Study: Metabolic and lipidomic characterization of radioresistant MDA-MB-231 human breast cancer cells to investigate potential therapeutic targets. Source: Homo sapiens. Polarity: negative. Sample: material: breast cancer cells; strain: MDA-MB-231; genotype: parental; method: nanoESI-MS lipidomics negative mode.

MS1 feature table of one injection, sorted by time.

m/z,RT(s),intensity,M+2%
776.7,68,3.2e3,-
615.5,68,3.1e3,-
577.0,68,2.4e3,-
1012.8,68,2.2e3,-
836.5,68,3.9e3,-
810.0,68,3.7e3,-
832.6,68,2.3e3,-
812.5,68,2.3e3,-
838.5,68,2.2e3,-
858.7,68,2.2e3,-
785.3,68,6.1e3,-
612.7,68,3.9e3,-
580.6,68,3.1e3,-
721.5,68,2.8e3,-
640.0,68,2.8e3,-
579.6,68,2.3e3,-
773.7,68,2.3e3,-
1067.9,68,2.4e3,-
576.5,68,2.3e3,-
508.9,68,5.5e3,-
539.6,68,3.4e3,-
615.4,68,2.8e3,-
483.3,68,2.2e3,-
722.6,68,2.6e3,-
610.4,69,5.9e3,-
592.1,69,5.0e3,-
748.6,69,4.8e3,-
594.8,69,3.9e3,-
818.1,69,3.1e3,-
746.5,69,2.6e3,-
600.3,69,2.3e3,-
886.6,69,5.7e3,-
761.4,69,5.1e3,-
750.6,69,3.2e3,-
806.5,69,3.2e3,-
819.5,69,3.1e3,-
600.3,69,2.7e3,-
634.6,69,2.4e3,-
716.6,69,2.2e3,-
560.1,69,4.7e3,-
582.2,69,3.9e3,-
576.1,69,3.5e3,-
618.1,69,3.3e3,-
538.1,69,6.2e3,-
790.0,69,2.9e3,-
1042.7,69,2.7e3,-
631.0,69,3.3e3,-
549.2,69,2.7e3,-
634.1,69,2.4e3,-
778.5,69,2.4e3,-
578.3,69,5.5e3,-
790.5,69,4.2e3,-
1069.7,69,2.3e3,-
807.7,69,5.4e3,-
1066.3,69,3.0e3,-
1037.5,69,2.8e3,-
507.0,69,2.3e3,-
761.7,69,3.9e3,-
632.9,69,3.3e3,-
633.0,69,3.3e3,-
887.3,69,3.1e3,-
1068.1,69,2.5e3,-
1065.7,69,2.5e3,-
788.0,70,5.9e3,-
534.2,70,4.1e3,-
889.6,70,3.6e3,-
792.5,70,2.6e3,-
818.4,70,5.1e3,-
589.1,70,4.3e3,-
758.5,70,3.6e3,-
831.7,70,2.6e3,-
812.6,70,2.6e3,-
838.5,70,2.5e3,-
578.0,70,5.9e3,-
615.7,70,3.7e3,-
593.1,70,3.4e3,-
591.7,70,3.4e3,-
632.1,70,3.2e3,-
614.2,70,3.0e3,-
590.5,70,3.0e3,-
775.6,70,2.8e3,-
597.0,70,2.8e3,-
816.4,70,2.7e3,-
575.7,70,2.3e3,-
789.4,70,5.6e3,-
534.4,70,5.2e3,-
609.6,70,5.1e3,-
642.0,70,2.3e3,-
598.9,70,2.2e3,-
773.6,70,2.2e3,-
583.9,70,6.1e3,-
560.0,70,4.8e3,-
784.9,70,4.7e3,-
533.2,70,3.7e3,-
834.3,70,3.5e3,-
577.2,70,2.6e3,-
640.1,70,2.5e3,-
606.8,70,4.7e3,-
616.4,70,4.5e3,-
764.5,70,2.2e3,-
759.6,70,4.8e3,-
758.3,70,4.7e3,-
539.3,70,4.5e3,-
552.2,70,3.6e3,-
1064.8,70,2.8e3,-
614.7,70,2.5e3,-
865.6,70,2.3e3,-
510.6,70,3.9e3,-
748.3,70,2.7e3,-
777.6,70,2.5e3,-
718.6,71,3.7e3,-
792.5,71,2.6e3,-
805.8,71,2.4e3,-
831.3,71,2.5e3,-
540.1,71,3.8e3,-
1040.5,71,3.0e3,-
745.6,71,2.5e3,-
1041.9,71,2.4e3,-
587.9,71,4.3e3,-
844.5,71,2.6e3,-
551.8,71,2.4e3,-
886.8,71,4.9e3,-
748.6,71,4.7e3,-
567.0,71,4.4e3,-
859.6,71,2.4e3,-
540.5,71,2.4e3,-
612.0,71,4.5e3,-
578.0,71,4.1e3,-
888.6,71,4.0e3,-
593.6,71,4.0e3,-
750.7,71,3.1e3,-
807.1,71,2.9e3,-
569.2,71,2.6e3,-
811.6,71,2.5e3,-
832.3,71,2.5e3,-
648.2,71,2.2e3,-
784.0,71,3.5e3,-
617.0,71,3.1e3,-
1012.6,71,3.1e3,-
832.6,71,2.6e3,-
630.2,71,2.5e3,-
721.7,71,2.3e3,-
511.2,71,5.1e3,-
550.0,71,3.6e3,-
540.2,71,3.5e3,-
589.4,71,3.3e3,-
1069.1,71,2.5e3,-
861.6,72,4.4e3,-
557.1,72,4.4e3,-
748.7,72,4.3e3,-
578.6,72,2.8e3,-
883.6,72,2.7e3,-
641.2,72,2.3e3,-
538.8,72,4.4e3,-
775.7,72,3.6e3,-
556.5,72,3.0e3,-
833.8,72,2.7e3,-
630.1,72,2.4e3,-
558.8,72,6.3e3,-
785.2,72,5.5e3,-
567.3,72,4.8e3,-
819.5,72,3.8e3,-
789.6,72,5.1e3,-
588.0,72,4.8e3,-
808.8,72,4.1e3,-
864.6,72,3.3e3,-
512.0,72,2.8e3,-
1014.6,72,2.5e3,-
844.4,72,2.4e3,-
1065.1,72,2.3e3,-
1037.6,72,2.2e3,-
615.7,72,3.9e3,-
606.3,72,3.1e3,-
1066.4,72,3.1e3,-
776.9,72,2.5e3,-
569.4,72,2.5e3,-
1062.8,72,2.3e3,-
1069.0,72,2.3e3,-
592.2,72,4.2e3,-
551.2,72,3.7e3,-
719.6,72,3.3e3,-
615.1,72,3.2e3,-
722.4,72,2.8e3,-
1062.4,72,2.5e3,-
626.4,72,2.2e3,-
758.0,72,4.4e3,-
612.8,72,4.4e3,-
580.2,72,4.4e3,-
812.5,72,2.6e3,-
566.4,72,5.9e3,-
608.1,72,5.9e3,-
594.9,72,5.1e3,-
589.2,72,4.1e3,-
718.6,72,4.0e3,-
774.6,72,3.3e3,-
819.6,72,2.9e3,-
626.2,72,2.9e3,-
631.0,72,2.7e3,-
773.8,72,2.3e3,-
811.3,72,2.2e3,-
